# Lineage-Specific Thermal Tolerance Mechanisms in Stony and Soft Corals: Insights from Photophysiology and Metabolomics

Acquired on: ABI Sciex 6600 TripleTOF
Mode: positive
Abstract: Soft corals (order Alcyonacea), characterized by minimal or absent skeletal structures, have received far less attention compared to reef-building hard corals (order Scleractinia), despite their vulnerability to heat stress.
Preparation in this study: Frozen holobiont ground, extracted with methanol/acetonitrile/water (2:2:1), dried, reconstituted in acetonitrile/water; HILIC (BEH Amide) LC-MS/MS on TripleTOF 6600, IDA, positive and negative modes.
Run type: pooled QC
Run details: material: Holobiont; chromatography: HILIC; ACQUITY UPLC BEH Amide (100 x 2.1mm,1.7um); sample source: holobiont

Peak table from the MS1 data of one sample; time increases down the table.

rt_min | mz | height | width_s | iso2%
1.02 | 245.113 | 7.7e6 | 7 | -
1.02 | 227.103 | 5.0e6 | 6 | -
1.02 | 498.172 | 3.5e6 | 6 | -
1.02 | 447.822 | 2.9e6 | 5 | -
1.02 | 435.324 | 2.1e6 | 11 | -
1.02 | 667.243 | 1.9e6 | 7 | -
1.03 | 894.636 | 5.5e6 | 5 | -
1.03 | 568.383 | 3.3e6 | 11 | -
1.03 | 381.129 | 2.6e6 | 8 | -
1.03 | 303.232 | 2.6e6 | 17 | -
1.03 | 452.374 | 1.9e6 | 3 | -
1.03 | 396.140 | 1.4e6 | 3 | -
1.04 | 79.021 | 1.9e6 | 4 | -
1.04 | 468.238 | 1.7e6 | 9 | -
1.04 | 397.295 | 1.2e6 | 3 | -
1.04 | 85.051 | 9.7e5 | 4 | -
1.05 | 546.401 | 1.0e7 | 11 | -
1.05 | 637.236 | 1.9e6 | 14 | -
1.05 | 521.188 | 1.7e6 | 12 | -
1.05 | 449.327 | 1.3e6 | 5 | -
1.05 | 780.635 | 1.2e6 | 10 | -
1.05 | 386.400 | 1.2e6 | 4 | -
1.06 | 317.211 | 5.5e6 | 12 | -
1.06 | 453.151 | 5.2e6 | 8 | -
1.06 | 482.395 | 4.4e6 | 19 | -
1.06 | 304.264 | 3.5e6 | 5 | -
1.06 | 253.145 | 2.6e6 | 19 | -
1.06 | 339.119 | 2.0e6 | 19 | -
1.06 | 485.356 | 1.8e6 | 4 | -
1.06 | 834.579 | 1.7e6 | 16 | -
1.06 | 605.571 | 1.5e6 | 14 | -
1.06 | 486.249 | 1.3e6 | 3 | -
1.06 | 571.202 | 1.2e6 | 16 | -
1.06 | 515.319 | 1.2e6 | 4 | -
1.06 | 676.233 | 1.2e6 | 9 | -
1.06 | 316.199 | 1.1e6 | 5 | -
1.07 | 766.619 | 9.7e6 | 17 | 15
1.07 | 455.385 | 3.3e6 | 19 | -
1.07 | 307.227 | 1.3e6 | 6 | -
1.07 | 269.226 | 1.2e6 | 7 | -
